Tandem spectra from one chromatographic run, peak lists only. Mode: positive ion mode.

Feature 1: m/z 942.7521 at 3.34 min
x=121.032 y=17 | x=144.066 y=25 | x=159.093 y=25 | x=161.092 y=49 | x=186.079 y=30 | x=204.088 y=100 | x=217.083 y=39 | x=218.084 y=16 | x=274.094 y=92 | x=292.102 y=53 | x=316.110 y=17 | x=366.141 y=22 | x=470.265 y=18 | x=563.287 y=14 | x=838.435 y=15 | x=919.814 y=14 | x=931.303 y=16 | x=941.001 y=19

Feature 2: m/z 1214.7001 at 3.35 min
x=138.055 y=15 | x=167.034 y=27 | x=186.077 y=12 | x=197.046 y=15 | x=204.086 y=57 | x=274.093 y=100 | x=288.118 y=19 | x=292.102 y=52 | x=366.143 y=20 | x=1097.603 y=14 | x=1150.928 y=13 | x=1178.561 y=15 | x=1183.683 y=15 | x=1187.874 y=16 | x=1202.449 y=12 | x=1206.635 y=19 | x=1212.443 y=13 | x=1214.695 y=58

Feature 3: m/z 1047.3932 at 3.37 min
x=126.056 y=35 | x=138.055 y=31 | x=144.065 y=35 | x=186.078 y=34 | x=189.088 y=27 | x=197.043 y=16 | x=204.087 y=53 | x=205.092 y=19 | x=208.111 y=17 | x=274.092 y=100 | x=288.119 y=32 | x=292.103 y=82 | x=482.149 y=14 | x=779.988 y=16 | x=896.923 y=17 | x=953.473 y=13 | x=954.546 y=18 | x=997.604 y=23

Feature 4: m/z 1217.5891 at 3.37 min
x=126.055 y=21 | x=168.066 y=18 | x=186.078 y=78 | x=204.087 y=41 | x=214.071 y=18 | x=217.084 y=20 | x=274.092 y=100 | x=292.104 y=62 | x=1008.958 y=19 | x=1214.564 y=33 | x=1214.697 y=71 | x=1214.828 y=25 | x=1214.940 y=64 | x=1215.068 y=65 | x=1215.185 y=37 | x=1215.318 y=39 | x=1215.456 y=36 | x=1215.821 y=21

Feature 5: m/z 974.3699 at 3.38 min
x=97.032 y=15 | x=126.055 y=26 | x=129.106 y=15 | x=144.059 y=15 | x=161.094 y=43 | x=168.070 y=19 | x=189.087 y=17 | x=201.125 y=19 | x=204.090 y=26 | x=274.092 y=100 | x=288.116 y=16 | x=292.102 y=49 | x=469.250 y=24 | x=549.303 y=23 | x=935.801 y=16 | x=946.848 y=16 | x=971.141 y=16 | x=971.949 y=16

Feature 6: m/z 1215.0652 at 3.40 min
x=126.054 y=14 | x=186.078 y=10 | x=196.061 y=11 | x=204.088 y=30 | x=217.086 y=12 | x=274.094 y=100 | x=275.096 y=11 | x=292.102 y=28 | x=905.661 y=10 | x=1155.270 y=13 | x=1158.554 y=14 | x=1178.417 y=14 | x=1194.366 y=15 | x=1206.145 y=12 | x=1210.514 y=12 | x=1211.428 y=16 | x=1211.732 y=18 | x=1215.070 y=17

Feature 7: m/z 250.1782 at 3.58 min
x=117.959 y=15 | x=205.007 y=12 | x=218.151 y=7 | x=231.879 y=10 | x=248.251 y=13 | x=250.176 y=100

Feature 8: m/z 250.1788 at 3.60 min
x=150.017 y=54 | x=172.015 y=74 | x=182.013 y=100 | x=226.971 y=70

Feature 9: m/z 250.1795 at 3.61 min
x=109.101 y=5 | x=115.957 y=5 | x=161.132 y=5 | x=197.081 y=3 | x=250.177 y=100

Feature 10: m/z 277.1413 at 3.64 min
x=212.965 y=20 | x=277.143 y=100

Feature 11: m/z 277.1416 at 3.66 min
x=99.990 y=6 | x=163.072 y=6 | x=218.925 y=7 | x=231.960 y=3 | x=275.274 y=11 | x=277.142 y=100

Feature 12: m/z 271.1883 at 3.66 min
x=135.119 y=7 | x=155.087 y=4 | x=177.985 y=4 | x=195.141 y=9 | x=204.930 y=4 | x=235.206 y=5 | x=237.093 y=4 | x=252.215 y=6 | x=252.265 y=3 | x=254.853 y=3 | x=255.154 y=4 | x=256.265 y=5 | x=271.187 y=100

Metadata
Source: Homo sapiens
Acquired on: maXis
Preparation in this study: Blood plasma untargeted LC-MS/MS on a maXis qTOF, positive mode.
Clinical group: before antibiotics
Method: LC-MS/MS positive mode maXis
Material: blood plasma
Treatment: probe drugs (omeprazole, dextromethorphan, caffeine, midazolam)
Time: 360 min after dosing
Project: INN - Drug Metabolism Blood
Accession: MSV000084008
